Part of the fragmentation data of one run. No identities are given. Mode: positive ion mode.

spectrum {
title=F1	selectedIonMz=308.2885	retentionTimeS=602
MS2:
91.055 <10>
95.048 <32>
95.078 <15>
98.057 <10>
109.102 <19>
112.064 <21>
126.091 <13>
126.127 <19>
154.120 <19>
184.205 <21>
218.871 <16>
234.219 <16>
235.203 <15>
240.268 <21>
246.222 <15>
252.232 <100>
253.239 <10>
280.298 <12>
}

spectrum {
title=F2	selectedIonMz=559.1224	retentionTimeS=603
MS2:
223.061 <58>
224.064 <44>
225.042 <100>
225.063 <70>
226.045 <30>
227.039 <36>
229.042 <24>
283.048 <47>
285.010 <29>
286.009 <38>
287.004 <73>
288.003 <25>
299.060 <66>
300.062 <46>
301.058 <87>
302.061 <26>
357.074 <86>
358.076 <34>
}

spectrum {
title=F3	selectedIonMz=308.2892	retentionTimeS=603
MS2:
93.066 <14>
95.048 <20>
95.085 <30>
98.058 <35>
105.068 <21>
109.101 <17>
112.074 <54>
123.114 <16>
126.087 <31>
147.114 <24>
152.109 <18>
154.121 <35>
168.141 <15>
182.153 <19>
210.186 <16>
235.202 <23>
252.231 <100>
253.235 <18>
}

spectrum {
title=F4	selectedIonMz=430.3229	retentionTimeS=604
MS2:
93.056 <3>
95.082 <5>
107.082 <7>
119.088 <3>
120.080 <100>
121.083 <8>
131.050 <4>
133.099 <3>
135.118 <10>
137.092 <4>
149.060 <4>
149.096 <25>
150.101 <4>
165.087 <3>
166.086 <43>
167.091 <4>
173.131 <4>
219.182 <4>
}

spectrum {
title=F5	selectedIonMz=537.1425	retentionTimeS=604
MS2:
207.031 <12>
223.064 <37>
224.064 <10>
225.044 <59>
226.043 <14>
267.000 <16>
281.052 <16>
285.012 <73>
286.010 <27>
287.006 <11>
299.062 <53>
300.062 <18>
303.019 <13>
355.070 <48>
356.073 <24>
357.066 <14>
535.269 <100>
535.397 <13>
}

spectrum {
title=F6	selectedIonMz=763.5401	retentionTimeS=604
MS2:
145.102 <6>
163.144 <5>
184.075 <7>
185.074 <4>
221.155 <4>
245.146 <4>
299.154 <4>
309.258 <56>
337.253 <14>
338.254 <9>
355.264 <100>
356.268 <24>
357.276 <23>
358.280 <6>
373.274 <38>
374.274 <10>
391.283 <6>
728.542 <4>
}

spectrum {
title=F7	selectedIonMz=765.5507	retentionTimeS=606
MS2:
149.133 <14>
213.165 <10>
215.177 <11>
221.156 <9>
245.150 <11>
247.167 <9>
261.178 <10>
262.189 <8>
309.255 <40>
310.257 <11>
337.249 <34>
355.265 <100>
356.265 <24>
357.277 <92>
358.284 <26>
373.274 <60>
374.281 <18>
391.288 <23>
}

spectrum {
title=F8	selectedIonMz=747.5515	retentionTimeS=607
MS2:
95.074 <8>
163.146 <10>
175.151 <10>
187.147 <13>
215.177 <8>
261.182 <7>
309.256 <56>
310.257 <24>
327.269 <10>
337.257 <31>
355.264 <100>
356.266 <18>
357.278 <88>
358.280 <12>
373.272 <35>
374.276 <14>
375.279 <13>
391.282 <11>
}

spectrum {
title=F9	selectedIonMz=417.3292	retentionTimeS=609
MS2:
107.085 <10>
137.057 <34>
145.099 <6>
147.116 <22>
151.077 <6>
159.118 <15>
161.131 <91>
162.134 <12>
163.073 <9>
173.132 <12>
177.089 <41>
191.104 <10>
255.177 <6>
255.212 <79>
256.218 <17>
273.221 <100>
274.223 <21>
417.332 <12>
}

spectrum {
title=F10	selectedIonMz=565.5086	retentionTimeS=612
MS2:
95.084 <18>
97.101 <12>
109.101 <16>
121.100 <19>
135.115 <30>
139.110 <18>
149.131 <27>
153.124 <15>
163.147 <14>
177.164 <22>
191.180 <17>
209.186 <11>
247.241 <61>
248.247 <11>
265.253 <100>
266.255 <21>
283.262 <12>
529.497 <13>
}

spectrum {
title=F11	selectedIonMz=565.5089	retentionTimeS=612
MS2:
95.084 <12>
97.100 <13>
107.084 <15>
109.100 <20>
121.100 <29>
135.116 <29>
139.109 <14>
149.132 <25>
153.126 <13>
163.148 <17>
177.162 <14>
181.158 <10>
191.178 <11>
195.176 <12>
247.241 <51>
265.252 <100>
266.256 <17>
529.496 <14>
}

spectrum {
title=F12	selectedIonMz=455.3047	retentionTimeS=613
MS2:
107.084 <3>
123.114 <3>
133.099 <4>
143.082 <2>
165.091 <6>
173.021 <100>
174.022 <10>
185.139 <2>
189.162 <3>
227.198 <2>
301.066 <2>
452.303 <2>
455.311 <15>
}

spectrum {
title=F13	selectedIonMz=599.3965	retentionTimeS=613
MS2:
95.084 <3>
97.062 <9>
113.095 <67>
114.099 <4>
119.085 <3>
135.079 <4>
137.091 <4>
145.096 <5>
147.080 <4>
155.106 <100>
156.110 <12>
157.101 <3>
197.133 <3>
312.325 <4>
321.211 <4>
339.221 <9>
596.551 <3>
597.401 <3>
}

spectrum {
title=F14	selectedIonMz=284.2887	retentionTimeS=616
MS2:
81.068 <28>
88.074 <17>
91.051 <21>
93.068 <79>
95.085 <92>
97.064 <90>
97.099 <18>
102.091 <79>
107.084 <100>
108.089 <23>
109.099 <23>
111.078 <29>
121.098 <46>
135.117 <92>
139.112 <29>
144.134 <20>
149.131 <64>
150.133 <16>
}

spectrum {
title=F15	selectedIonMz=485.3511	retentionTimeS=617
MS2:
109.099 <2>
123.042 <2>
181.087 <1>
183.060 <1>
191.195 <1>
197.076 <2>
203.073 <3>
204.068 <1>
209.076 <3>
255.231 <1>
256.267 <2>
263.143 <2>
305.285 <2>
325.243 <1>
467.354 <2>
482.368 <7>
483.345 <17>
485.358 <100>
}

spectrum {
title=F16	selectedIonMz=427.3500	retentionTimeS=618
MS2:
95.085 <22>
109.097 <14>
120.078 <23>
137.094 <11>
145.102 <9>
149.094 <58>
165.091 <100>
173.096 <19>
175.108 <21>
177.125 <14>
189.125 <15>
189.162 <9>
191.105 <31>
203.105 <18>
204.113 <11>
205.120 <18>
223.089 <11>
231.136 <22>
}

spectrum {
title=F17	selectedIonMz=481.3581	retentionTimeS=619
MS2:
85.027 <58>
102.090 <67>
123.039 <55>
137.095 <87>
144.103 <61>
165.089 <87>
166.092 <58>
205.121 <63>
209.081 <100>
227.201 <78>
228.883 <55>
229.892 <57>
256.028 <59>
256.886 <60>
304.958 <57>
332.984 <86>
346.998 <93>
479.329 <55>
}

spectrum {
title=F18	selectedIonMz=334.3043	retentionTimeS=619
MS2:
93.068 <38>
95.048 <20>
95.083 <74>
96.045 <24>
98.059 <37>
107.085 <27>
109.099 <34>
110.058 <25>
112.073 <25>
121.102 <26>
135.114 <31>
140.106 <19>
149.095 <30>
151.111 <100>
154.119 <35>
168.136 <23>
182.150 <23>
196.170 <19>
}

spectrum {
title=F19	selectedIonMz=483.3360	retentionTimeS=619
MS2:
121.065 <2>
123.038 <3>
155.986 <3>
179.067 <2>
201.861 <3>
206.163 <2>
228.236 <3>
228.882 <2>
229.901 <3>
243.939 <3>
263.202 <2>
283.260 <3>
339.218 <4>
341.974 <2>
480.346 <3>
481.262 <3>
481.367 <56>
483.342 <100>
}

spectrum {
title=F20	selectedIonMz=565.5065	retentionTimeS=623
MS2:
95.085 <20>
107.084 <16>
109.099 <29>
121.100 <42>
125.096 <15>
135.115 <45>
139.112 <22>
149.133 <57>
163.147 <23>
167.142 <21>
177.165 <20>
181.158 <16>
191.177 <19>
247.242 <92>
265.251 <100>
266.254 <25>
311.220 <47>
563.425 <28>
}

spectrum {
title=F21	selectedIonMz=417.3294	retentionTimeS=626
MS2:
107.085 <5>
121.101 <3>
133.100 <4>
135.115 <4>
145.100 <4>
147.115 <19>
151.077 <4>
159.115 <16>
161.131 <21>
162.136 <3>
173.133 <13>
185.134 <4>
199.147 <3>
255.211 <100>
256.213 <19>
273.221 <57>
274.221 <9>
417.334 <4>
}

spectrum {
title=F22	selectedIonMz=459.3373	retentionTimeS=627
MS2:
109.100 <3>
137.095 <5>
149.097 <10>
163.112 <4>
164.084 <6>
165.090 <100>
166.093 <10>
175.109 <3>
177.090 <10>
189.092 <4>
191.104 <15>
203.105 <11>
205.121 <16>
217.122 <3>
219.137 <4>
231.137 <9>
413.342 <6>
414.345 <5>
}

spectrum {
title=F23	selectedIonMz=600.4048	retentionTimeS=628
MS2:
133.098 <12>
147.080 <19>
159.115 <12>
161.131 <15>
165.090 <42>
169.100 <11>
181.118 <23>
203.143 <21>
207.134 <12>
221.154 <100>
222.157 <17>
234.160 <14>
247.168 <18>
287.196 <16>
299.200 <17>
325.215 <12>
340.240 <28>
440.295 <12>
}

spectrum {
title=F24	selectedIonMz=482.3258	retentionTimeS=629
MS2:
111.080 <5>
119.083 <8>
133.102 <6>
175.975 <6>
181.084 <6>
186.066 <17>
187.073 <16>
189.019 <4>
221.114 <5>
227.045 <5>
227.103 <73>
228.108 <17>
247.165 <5>
319.261 <100>
320.262 <27>
359.029 <6>
397.311 <7>
479.350 <7>
}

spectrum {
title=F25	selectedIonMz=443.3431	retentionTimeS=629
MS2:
137.096 <8>
149.094 <31>
159.116 <5>
163.075 <6>
165.090 <100>
166.092 <8>
167.067 <5>
177.086 <13>
188.117 <4>
188.153 <4>
189.086 <7>
189.127 <18>
190.095 <4>
191.111 <8>
203.107 <9>
203.147 <6>
205.121 <18>
425.333 <4>
}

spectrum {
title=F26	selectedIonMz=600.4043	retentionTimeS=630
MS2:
133.099 <8>
145.100 <11>
147.079 <9>
157.099 <14>
165.090 <54>
181.121 <14>
183.116 <10>
185.131 <9>
203.142 <32>
207.138 <9>
211.149 <8>
221.153 <100>
222.158 <17>
247.169 <16>
287.199 <17>
340.239 <15>
427.282 <10>
440.291 <9>
}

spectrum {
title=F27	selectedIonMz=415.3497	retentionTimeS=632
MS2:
105.071 <4>
107.086 <4>
135.077 <4>
151.075 <100>
152.080 <12>
159.114 <3>
161.130 <17>
163.111 <3>
165.093 <3>
176.082 <4>
177.090 <18>
191.106 <37>
192.113 <4>
199.144 <3>
205.121 <11>
255.209 <12>
273.221 <21>
274.227 <4>
}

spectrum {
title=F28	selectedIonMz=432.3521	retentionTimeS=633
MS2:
123.078 <3>
150.067 <18>
151.074 <100>
152.079 <15>
153.080 <2>
164.081 <6>
175.078 <3>
177.091 <5>
189.090 <3>
191.106 <26>
192.109 <4>
205.123 <4>
414.349 <53>
415.352 <12>
416.350 <2>
}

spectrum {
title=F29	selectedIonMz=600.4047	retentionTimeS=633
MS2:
119.084 <12>
145.102 <14>
147.078 <12>
163.112 <10>
165.091 <39>
181.121 <16>
203.142 <20>
211.146 <12>
221.153 <100>
247.171 <11>
274.189 <13>
287.205 <14>
299.199 <12>
313.215 <12>
340.239 <26>
341.244 <12>
352.236 <14>
440.296 <14>
}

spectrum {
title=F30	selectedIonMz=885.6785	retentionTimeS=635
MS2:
454.341 <100>
455.345 <31>
456.347 <4>
}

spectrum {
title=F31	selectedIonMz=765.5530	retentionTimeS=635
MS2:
161.132 <3>
215.179 <7>
245.153 <7>
261.186 <3>
309.257 <22>
310.262 <5>
319.243 <3>
337.253 <18>
338.255 <4>
339.267 <6>
355.262 <72>
356.267 <21>
357.278 <100>
358.282 <18>
373.273 <18>
374.274 <4>
729.545 <18>
730.546 <9>
}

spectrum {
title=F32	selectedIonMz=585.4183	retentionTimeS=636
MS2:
109.101 <100>
119.084 <31>
125.095 <22>
133.099 <58>
145.100 <30>
149.096 <24>
157.100 <40>
159.113 <47>
171.113 <27>
173.133 <36>
183.115 <40>
195.116 <27>
197.132 <49>
201.163 <25>
209.131 <34>
211.151 <34>
221.149 <48>
223.146 <30>
}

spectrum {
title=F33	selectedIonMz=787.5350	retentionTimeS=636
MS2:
184.073 <100>
185.073 <10>
215.181 <8>
298.275 <8>
355.256 <11>
357.275 <27>
358.280 <12>
395.256 <77>
396.260 <18>
397.266 <19>
415.281 <23>
416.285 <8>
454.339 <11>
524.502 <79>
525.503 <43>
526.509 <11>
771.552 <13>
772.552 <13>
}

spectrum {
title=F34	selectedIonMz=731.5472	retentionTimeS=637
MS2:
109.095 <5>
135.118 <9>
147.118 <5>
173.127 <5>
184.073 <41>
195.138 <7>
201.168 <10>
215.181 <15>
227.134 <5>
243.208 <5>
247.172 <4>
248.175 <4>
261.186 <6>
289.152 <5>
339.263 <8>
357.279 <100>
358.283 <37>
731.551 <5>
}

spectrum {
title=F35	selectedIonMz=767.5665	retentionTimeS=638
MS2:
201.164 <3>
215.180 <5>
221.152 <3>
243.209 <3>
247.170 <4>
261.186 <4>
309.257 <11>
321.259 <3>
337.251 <8>
339.268 <4>
355.263 <37>
356.266 <10>
357.278 <100>
358.283 <25>
359.283 <3>
373.273 <9>
729.544 <7>
730.549 <5>
}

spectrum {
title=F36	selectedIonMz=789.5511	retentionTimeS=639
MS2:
183.062 <5>
184.071 <28>
185.073 <3>
187.146 <3>
259.082 <2>
273.229 <2>
325.137 <2>
329.160 <3>
357.293 <3>
395.257 <9>
396.265 <4>
397.272 <2>
415.278 <5>
416.284 <3>
455.348 <3>
787.413 <4>
787.547 <72>
789.563 <100>
}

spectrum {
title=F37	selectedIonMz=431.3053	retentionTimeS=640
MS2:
95.084 <9>
109.097 <4>
123.080 <5>
150.068 <36>
151.074 <100>
152.080 <12>
164.068 <4>
165.088 <7>
166.096 <9>
175.072 <5>
177.092 <7>
189.090 <17>
190.099 <7>
191.106 <38>
192.108 <11>
205.123 <9>
414.349 <46>
415.348 <16>
}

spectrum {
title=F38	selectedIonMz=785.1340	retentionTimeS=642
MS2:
100.041 <4>
133.090 <4>
137.055 <5>
148.126 <5>
168.061 <5>
184.072 <100>
185.076 <12>
203.175 <5>
221.114 <4>
295.116 <5>
312.288 <7>
360.034 <5>
464.279 <11>
524.503 <75>
525.504 <25>
526.508 <6>
783.503 <5>
785.141 <64>
}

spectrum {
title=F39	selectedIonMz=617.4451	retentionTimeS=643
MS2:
159.117 <10>
177.087 <10>
297.149 <8>
331.950 <9>
349.967 <12>
351.959 <10>
373.967 <8>
393.972 <20>
413.974 <16>
415.972 <14>
416.961 <8>
455.994 <14>
476.001 <18>
477.991 <31>
529.329 <23>
540.005 <100>
558.002 <36>
615.466 <32>
}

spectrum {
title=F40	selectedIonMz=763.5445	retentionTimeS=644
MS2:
149.132 <5>
184.072 <6>
245.154 <6>
309.257 <17>
310.261 <6>
327.270 <6>
337.251 <29>
338.254 <10>
339.265 <6>
353.239 <4>
355.263 <100>
356.268 <16>
357.279 <33>
358.283 <10>
359.293 <7>
373.274 <21>
728.530 <6>
745.548 <5>
}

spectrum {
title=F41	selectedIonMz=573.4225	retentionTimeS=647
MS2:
95.086 <10>
109.100 <6>
112.120 <6>
123.042 <6>
133.101 <7>
149.102 <6>
159.002 <5>
183.067 <5>
203.142 <6>
225.165 <5>
251.163 <5>
255.193 <5>
389.335 <7>
391.370 <7>
431.307 <5>
555.431 <7>
557.464 <7>
573.430 <100>
}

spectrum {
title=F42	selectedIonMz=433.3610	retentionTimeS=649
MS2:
95.085 <2>
123.080 <5>
150.065 <4>
151.074 <100>
152.077 <10>
165.090 <2>
177.092 <5>
191.106 <22>
192.108 <2>
205.123 <7>
206.124 <2>
414.345 <3>
}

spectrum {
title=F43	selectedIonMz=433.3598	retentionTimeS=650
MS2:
123.079 <4>
150.067 <3>
151.074 <100>
152.078 <12>
177.089 <4>
191.107 <17>
192.109 <2>
205.121 <5>
}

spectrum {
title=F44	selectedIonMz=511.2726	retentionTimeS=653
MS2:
101.060 <6>
109.101 <6>
142.937 <100>
144.936 <6>
165.091 <9>
233.234 <5>
256.270 <11>
257.261 <7>
274.279 <8>
283.261 <15>
284.273 <6>
}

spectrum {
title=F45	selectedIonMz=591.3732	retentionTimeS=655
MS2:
137.127 <6>
142.937 <33>
204.047 <35>
205.051 <6>
206.064 <100>
207.064 <26>
223.164 <7>
307.070 <32>
308.076 <14>
321.093 <6>
470.271 <7>
470.348 <80>
471.343 <26>
472.344 <10>
498.330 <6>
573.374 <12>
574.374 <6>
591.376 <13>
}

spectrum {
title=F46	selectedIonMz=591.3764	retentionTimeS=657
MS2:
142.938 <36>
187.147 <5>
193.057 <6>
204.045 <26>
205.049 <9>
206.064 <100>
207.067 <12>
218.063 <11>
250.053 <8>
307.072 <47>
308.078 <11>
470.347 <85>
471.349 <40>
472.349 <10>
573.376 <15>
574.373 <7>
589.437 <7>
591.379 <14>
}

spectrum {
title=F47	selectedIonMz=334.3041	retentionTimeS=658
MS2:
119.086 <47>
123.118 <69>
124.074 <65>
133.099 <59>
152.107 <100>
166.120 <52>
218.874 <44>
247.139 <48>
280.266 <54>
}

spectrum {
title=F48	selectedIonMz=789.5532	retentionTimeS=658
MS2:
184.073 <100>
185.080 <8>
257.160 <7>
357.269 <9>
397.279 <13>
416.286 <7>
526.514 <11>
787.528 <9>
}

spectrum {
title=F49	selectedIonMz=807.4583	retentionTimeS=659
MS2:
148.005 <8>
180.101 <72>
181.104 <14>
184.073 <100>
185.075 <15>
186.078 <8>
283.104 <11>
285.120 <10>
297.125 <14>
299.702 <11>
301.156 <79>
302.158 <10>
461.206 <11>
462.200 <15>
501.310 <11>
584.261 <26>
666.380 <14>
789.461 <13>
}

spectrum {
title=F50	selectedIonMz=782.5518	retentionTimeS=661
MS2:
107.085 <8>
149.131 <9>
163.146 <7>
184.074 <100>
189.164 <6>
208.062 <6>
227.183 <6>
239.179 <5>
243.181 <6>
321.239 <8>
339.267 <20>
340.274 <7>
354.179 <7>
464.281 <94>
465.285 <27>
466.286 <10>
524.498 <19>
779.534 <6>
}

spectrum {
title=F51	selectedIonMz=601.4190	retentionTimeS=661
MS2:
119.084 <18>
121.101 <14>
145.102 <16>
147.081 <22>
157.099 <15>
159.116 <14>
163.110 <19>
165.089 <46>
183.115 <15>
203.143 <22>
207.134 <15>
209.133 <18>
221.153 <100>
222.157 <29>
247.172 <22>
287.201 <24>
340.237 <18>
425.272 <19>
}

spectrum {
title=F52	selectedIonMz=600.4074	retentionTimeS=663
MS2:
119.085 <13>
145.101 <26>
147.080 <15>
151.071 <14>
157.100 <17>
163.111 <19>
165.089 <72>
181.119 <17>
183.115 <24>
187.147 <13>
203.142 <33>
221.153 <100>
234.159 <13>
247.172 <14>
287.200 <14>
340.237 <35>
425.267 <14>
440.288 <19>
}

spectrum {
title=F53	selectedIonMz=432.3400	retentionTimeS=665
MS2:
93.067 <4>
119.078 <4>
120.079 <100>
121.083 <9>
123.113 <4>
150.065 <6>
151.074 <27>
152.077 <11>
165.089 <7>
166.087 <22>
167.038 <4>
167.089 <4>
191.103 <4>
217.111 <5>
}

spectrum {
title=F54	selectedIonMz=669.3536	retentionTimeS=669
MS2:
231.113 <9>
267.115 <3>
286.025 <32>
288.026 <6>
306.279 <100>
307.282 <25>
318.055 <15>
319.062 <5>
320.047 <6>
321.053 <3>
346.083 <8>
364.099 <13>
366.088 <5>
392.110 <4>
407.139 <3>
496.475 <5>
558.010 <3>
622.024 <5>
}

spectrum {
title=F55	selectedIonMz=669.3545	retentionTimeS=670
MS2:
187.122 <3>
231.117 <4>
258.038 <2>
286.027 <22>
287.030 <4>
288.023 <4>
306.280 <100>
307.282 <13>
318.051 <19>
320.049 <5>
346.085 <7>
347.088 <2>
348.091 <2>
364.095 <10>
496.476 <4>
622.024 <2>
}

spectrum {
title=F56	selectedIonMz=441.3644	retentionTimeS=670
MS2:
107.086 <57>
109.099 <36>
121.100 <34>
135.112 <54>
149.097 <44>
149.134 <52>
163.147 <62>
165.092 <34>
173.133 <31>
175.146 <37>
177.166 <33>
189.164 <35>
191.178 <90>
199.150 <38>
215.178 <40>
233.188 <92>
235.176 <41>
287.237 <100>
}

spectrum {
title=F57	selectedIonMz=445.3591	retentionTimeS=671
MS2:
137.096 <4>
149.095 <6>
163.112 <4>
164.082 <14>
165.090 <100>
166.092 <8>
175.111 <5>
177.090 <8>
179.101 <4>
189.088 <5>
189.125 <4>
191.106 <9>
203.105 <7>
203.144 <5>
205.121 <20>
219.135 <4>
428.366 <24>
429.364 <7>
}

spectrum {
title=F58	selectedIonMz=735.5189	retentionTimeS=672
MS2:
151.074 <7>
165.091 <5>
166.086 <4>
177.090 <3>
184.071 <5>
191.109 <9>
328.158 <5>
413.342 <3>
592.435 <100>
593.443 <23>
594.435 <9>
608.411 <4>
610.446 <80>
611.450 <23>
612.454 <11>
717.515 <62>
718.524 <23>
719.517 <10>
}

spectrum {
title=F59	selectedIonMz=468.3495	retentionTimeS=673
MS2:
149.060 <9>
155.011 <10>
157.151 <9>
165.091 <36>
181.080 <9>
186.063 <100>
187.071 <16>
204.077 <12>
213.068 <9>
227.101 <14>
305.219 <11>
305.282 <57>
306.283 <23>
}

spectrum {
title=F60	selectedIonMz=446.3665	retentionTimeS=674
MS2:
136.087 <4>
137.095 <4>
149.097 <4>
163.110 <3>
164.083 <32>
165.090 <100>
166.093 <11>
177.090 <7>
189.091 <3>
191.106 <8>
203.106 <5>
205.122 <15>
206.124 <3>
231.138 <2>
428.363 <35>
429.368 <11>
}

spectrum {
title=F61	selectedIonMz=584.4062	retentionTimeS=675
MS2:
105.070 <14>
119.083 <16>
133.099 <14>
145.099 <20>
157.100 <27>
165.092 <26>
171.117 <18>
187.147 <11>
209.129 <13>
211.131 <12>
221.152 <27>
223.148 <14>
299.136 <100>
300.140 <18>
352.242 <17>
491.354 <19>
504.358 <14>
558.015 <14>
}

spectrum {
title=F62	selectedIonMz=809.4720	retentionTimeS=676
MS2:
180.101 <60>
181.105 <8>
184.073 <100>
185.077 <9>
285.121 <6>
297.123 <7>
303.170 <51>
304.179 <8>
357.276 <4>
461.191 <5>
462.203 <12>
487.301 <6>
501.310 <9>
586.270 <8>
587.286 <9>
666.403 <9>
667.387 <7>
791.473 <13>
}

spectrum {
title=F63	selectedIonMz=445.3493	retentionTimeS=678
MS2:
137.096 <5>
149.096 <8>
163.109 <5>
164.083 <21>
165.090 <100>
166.093 <12>
177.090 <8>
189.125 <4>
191.106 <8>
203.106 <7>
203.140 <4>
205.121 <19>
216.112 <4>
217.122 <4>
219.138 <5>
231.138 <6>
428.365 <16>
429.367 <5>
}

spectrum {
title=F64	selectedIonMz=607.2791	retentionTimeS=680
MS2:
117.064 <19>
165.094 <14>
187.151 <12>
195.065 <11>
197.082 <10>
209.072 <11>
221.101 <10>
299.273 <14>
335.240 <15>
460.222 <15>
461.232 <15>
506.231 <10>
547.267 <100>
548.272 <31>
575.273 <19>
577.354 <12>
}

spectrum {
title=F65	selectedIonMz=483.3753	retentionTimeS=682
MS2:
79.049 <5>
181.050 <5>
181.085 <5>
203.065 <6>
237.109 <6>
255.230 <5>
256.262 <5>
283.226 <6>
283.261 <9>
324.268 <5>
393.191 <5>
481.242 <19>
481.366 <14>
483.380 <100>
}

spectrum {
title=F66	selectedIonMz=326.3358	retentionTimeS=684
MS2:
109.100 <4>
121.108 <3>
158.156 <6>
172.170 <4>
220.868 <4>
230.872 <5>
256.231 <8>
256.264 <73>
257.270 <12>
279.197 <4>
285.277 <6>
326.340 <100>
}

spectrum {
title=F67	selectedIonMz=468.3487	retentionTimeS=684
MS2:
132.991 <1>
133.101 <1>
137.053 <1>
160.076 <4>
163.072 <1>
165.088 <1>
166.089 <1>
186.065 <37>
187.036 <1>
187.066 <3>
188.078 <2>
204.077 <4>
205.079 <1>
305.280 <11>
306.286 <4>
313.226 <1>
466.373 <1>
468.355 <100>
}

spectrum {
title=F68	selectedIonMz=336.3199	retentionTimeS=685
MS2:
93.070 <4>
95.085 <7>
98.058 <5>
109.065 <2>
109.098 <3>
119.081 <4>
126.086 <5>
154.122 <9>
156.140 <2>
168.136 <3>
182.153 <3>
184.169 <3>
196.169 <4>
212.239 <3>
224.198 <3>
280.261 <16>
281.270 <3>
336.324 <100>
}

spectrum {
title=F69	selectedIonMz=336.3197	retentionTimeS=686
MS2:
81.070 <14>
95.047 <8>
95.083 <32>
98.058 <27>
109.101 <19>
112.074 <17>
126.093 <13>
140.106 <19>
154.122 <24>
168.139 <15>
182.150 <16>
196.171 <9>
210.186 <11>
212.236 <10>
224.200 <9>
262.253 <12>
280.262 <100>
281.267 <16>
}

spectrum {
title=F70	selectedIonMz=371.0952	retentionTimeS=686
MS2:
93.066 <7>
149.040 <7>
167.051 <11>
169.030 <10>
250.964 <8>
267.000 <31>
267.996 <8>
268.982 <29>
269.969 <6>
281.051 <15>
283.030 <21>
285.009 <100>
286.009 <19>
287.005 <17>
299.061 <38>
300.058 <9>
301.058 <16>
303.022 <9>
}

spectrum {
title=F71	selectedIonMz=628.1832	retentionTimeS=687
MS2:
167.053 <9>
223.063 <64>
224.065 <8>
225.043 <35>
226.043 <10>
266.999 <9>
281.051 <11>
285.009 <59>
286.009 <13>
299.061 <67>
300.061 <17>
355.070 <100>
356.071 <31>
357.065 <21>
359.029 <24>
360.028 <10>
371.101 <14>
429.091 <8>
}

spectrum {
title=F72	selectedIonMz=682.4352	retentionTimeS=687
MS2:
109.099 <40>
123.115 <18>
138.054 <50>
147.116 <19>
175.147 <23>
187.147 <39>
189.163 <88>
191.179 <19>
201.163 <42>
203.179 <100>
213.162 <22>
215.178 <38>
217.197 <22>
405.349 <72>
406.354 <25>
423.358 <40>
527.386 <64>
528.389 <21>
}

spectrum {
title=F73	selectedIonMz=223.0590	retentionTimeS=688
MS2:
119.950 <13>
132.962 <13>
134.016 <9>
141.934 <10>
155.974 <17>
156.975 <11>
164.947 <15>
169.032 <13>
171.015 <11>
177.957 <10>
190.998 <72>
191.999 <9>
207.029 <55>
208.030 <16>
209.009 <100>
210.010 <26>
211.010 <16>
214.989 <11>
}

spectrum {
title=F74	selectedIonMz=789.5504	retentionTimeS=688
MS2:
184.071 <35>
357.276 <21>
358.282 <18>
359.283 <8>
397.270 <62>
398.269 <9>
415.281 <100>
416.290 <20>
433.284 <8>
}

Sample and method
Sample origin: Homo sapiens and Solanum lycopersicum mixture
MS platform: maXis
Run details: extract: 70/30 methanol/water, SPE Oasis HLB; material: mixture of human serum (NIST SRM 1950), human fecal extracts and tomato seedling extract; serum percent: 0
Dataset: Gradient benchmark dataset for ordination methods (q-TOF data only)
